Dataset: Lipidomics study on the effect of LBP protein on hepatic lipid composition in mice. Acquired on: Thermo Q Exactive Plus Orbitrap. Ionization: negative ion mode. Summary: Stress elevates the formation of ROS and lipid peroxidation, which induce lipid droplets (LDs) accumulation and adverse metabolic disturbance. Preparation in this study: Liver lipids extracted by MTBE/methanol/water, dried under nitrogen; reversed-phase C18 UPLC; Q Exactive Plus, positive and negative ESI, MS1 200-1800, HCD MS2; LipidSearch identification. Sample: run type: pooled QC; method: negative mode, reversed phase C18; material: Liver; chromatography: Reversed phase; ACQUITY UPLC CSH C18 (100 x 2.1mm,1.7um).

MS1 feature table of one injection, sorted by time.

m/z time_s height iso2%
654.6048 789 8.5e5 -
734.5922 789 7.5e5 -
832.6651 789 1.0e5 -
221.1179 789 8.5e4 -
1003.7587 790 9.1e4 -
724.6454 792 2.9e5 -
731.6298 793 1.4e6 -
1330.2099 793 4.4e5 64
914.6884 793 3.5e5 -
726.5378 793 3.4e5 -
791.5379 793 3.3e5 -
722.6302 793 3.0e5 -
720.6164 793 3.0e5 -
728.5365 793 2.7e5 -
786.6294 793 2.2e5 -
771.6403 794 8.2e5 -
734.6305 794 5.9e5 -
735.6320 794 5.0e5 -
736.6439 794 4.9e5 -
940.7996 794 3.5e5 -
255.2328 794 2.7e5 -
721.6171 794 2.6e5 -
1302.2226 795 6.7e5 -
693.2855 795 4.1e5 -
676.6249 795 3.9e5 -
310.9307 795 2.8e5 -
787.5431 795 2.5e5 -
729.5430 795 2.3e5 -
778.6589 795 2.2e5 -
301.2196 798 5.4e5 -
800.6176 798 3.8e5 -
705.6148 799 1.1e6 -
301.2250 799 5.8e5 -
708.6158 799 3.8e5 -
914.7827 799 2.6e5 -
850.6325 799 2.6e5 -
752.6427 799 1.8e5 -
718.6385 801 9.2e5 -
748.5112 801 2.4e5 -
992.6639 802 6.8e5 -
810.6809 802 5.1e5 -
214.1723 802 3.4e5 -
696.6134 802 2.0e5 -
970.6681 803 2.4e5 -
1189.7631 803 1.6e5 -
728.6412 805 7.0e5 -
1028.7701 805 4.9e5 21
929.6939 805 3.4e5 -
1186.7395 805 1.6e5 -
997.6832 805 1.2e5 -
746.6326 805 8.2e4 -
670.5822 806 1.3e6 14
808.6023 806 8.9e5 -
1032.7577 806 5.3e5 28
786.6284 806 1.4e5 -
941.8028 806 1.1e5 -
267.1965 806 9.4e4 -
763.6172 806 8.9e4 -
692.2906 806 8.3e4 -
912.7705 806 8.0e4 -
712.6178 806 8.0e4 -
774.5269 807 1.6e5 -
804.6066 807 1.2e5 -
729.5412 807 9.2e4 -
727.5434 807 8.8e4 -
792.5456 807 8.0e4 -
1188.7537 809 1.4e5 -
905.7341 810 9.1e4 -
941.6951 812 6.4e5 19
1009.6838 812 1.8e5 -
826.6325 812 1.6e5 -
1123.7807 812 1.2e5 -
858.6372 812 8.5e4 -
863.6768 813 3.9e5 50
890.6975 813 1.2e5 -
311.2015 813 1.1e5 -
835.5327 813 1.1e5 -
813.6837 813 1.1e5 -
900.7075 813 1.0e5 -
878.5915 813 9.9e4 -
387.1141 813 8.6e4 -
218.4268 813 8.3e4 -
706.6364 814 9.3e5 -
248.9610 814 5.9e5 -
208.0645 814 4.2e5 -
367.9063 814 3.5e5 -
790.5397 814 2.6e5 -
767.5420 814 2.4e5 -
242.9433 814 1.8e5 -
206.9722 814 1.7e5 -
827.5639 814 1.4e5 -
310.9307 814 1.4e5 -
738.5083 814 1.4e5 -
377.2728 814 1.2e5 -
764.5222 814 1.1e5 -
396.8911 814 1.0e5 -
435.8939 814 9.3e4 -
1149.7964 814 9.2e4 -
832.6644 814 8.5e4 -
886.6993 816 3.1e5 -
848.6769 816 2.4e5 -
378.9183 816 2.0e5 -
960.7439 816 1.9e5 -
361.1633 816 1.8e5 -
1004.7706 816 1.8e5 -
1059.7636 816 1.3e5 -
1009.7487 817 6.1e5 24
733.6461 817 3.8e5 -
648.6300 817 3.6e5 -
986.7597 817 1.7e5 20
730.5556 817 1.5e5 -
728.5572 817 1.4e5 -
793.5548 817 1.1e5 -
762.6233 818 8.0e5 12
808.6135 818 7.6e5 22
1036.7690 818 1.7e5 -
719.6313 820 4.0e5 -
634.6144 820 2.6e5 -
722.6304 820 1.5e5 -
983.7341 820 8.5e4 -
782.5978 821 1.0e6 -
736.6080 821 8.9e5 9
1028.7704 821 5.1e5 26
870.7044 821 3.8e5 -
622.6138 821 2.0e5 -
780.5790 821 9.3e4 -
938.6938 821 8.3e4 -
858.7076 823 4.3e5 -
811.6228 823 2.7e5 14
738.6613 823 2.3e5 -
806.5961 823 1.9e5 -
801.5956 823 1.5e5 -
723.6265 824 1.3e6 -
820.6136 824 1.0e6 -
745.6459 824 1.7e5 -
774.6247 825 7.6e5 13
826.6242 825 6.0e5 20
1054.7862 825 1.5e5 -
702.6179 827 8.9e5 40
780.6350 827 6.9e5 -
729.6371 827 4.7e5 -
1035.7651 827 2.8e5 -
666.6401 827 1.9e5 -
751.6592 827 1.3e5 -
664.6265 828 8.6e4 -
719.6308 829 1.3e6 14
1316.2418 829 1.1e6 33
724.6495 829 4.6e5 14
716.5391 829 4.4e5 35
1306.2113 829 4.2e5 72
722.6303 829 4.0e5 -
792.6024 829 3.7e5 -
714.5409 829 3.5e5 -
779.5367 829 3.4e5 -
928.7989 829 3.3e5 26
1278.2214 829 2.4e5 -
900.7699 829 2.3e5 -
718.6459 829 2.1e5 -
708.6126 829 2.0e5 -
775.5422 829 1.9e5 -
734.5378 829 1.5e5 -
766.6569 829 1.4e5 -
843.6848 829 1.3e5 -
734.6323 829 1.1e5 -
227.0922 829 9.7e4 -
374.9066 829 9.2e4 -
843.5280 829 8.3e4 -
243.1599 829 8.3e4 -
738.5809 829 8.1e4 -
750.5823 829 7.9e4 -
301.2207 831 2.9e5 -
1470.3652 831 2.2e5 -
239.0593 831 1.1e5 -
681.2876 831 9.8e4 -
291.0410 831 9.7e4 -
692.5873 831 8.4e4 -
870.7037 832 8.8e5 13
710.6310 832 3.5e5 -
223.0280 832 1.7e5 -
313.0781 832 9.6e4 -
213.1128 832 9.5e4 -
301.2235 833 1.2e5 -
806.5945 833 1.1e5 -
890.6862 835 3.1e5 20
1046.7732 835 2.5e5 23
742.6572 835 1.6e5 -
786.6391 835 1.1e5 -
769.5084 835 9.8e4 -
875.7224 835 8.2e4 -
820.6138 836 1.3e5 -
696.6074 838 5.4e5 -
555.4784 838 2.8e5 -
221.1543 838 1.1e5 -
491.3590 838 1.1e5 -
362.9407 838 8.1e4 -
700.6016 838 7.9e4 -
713.5753 839 1.0e6 11
265.1478 839 7.7e5 5
1004.7706 839 5.7e5 22
916.7024 839 3.3e5 20
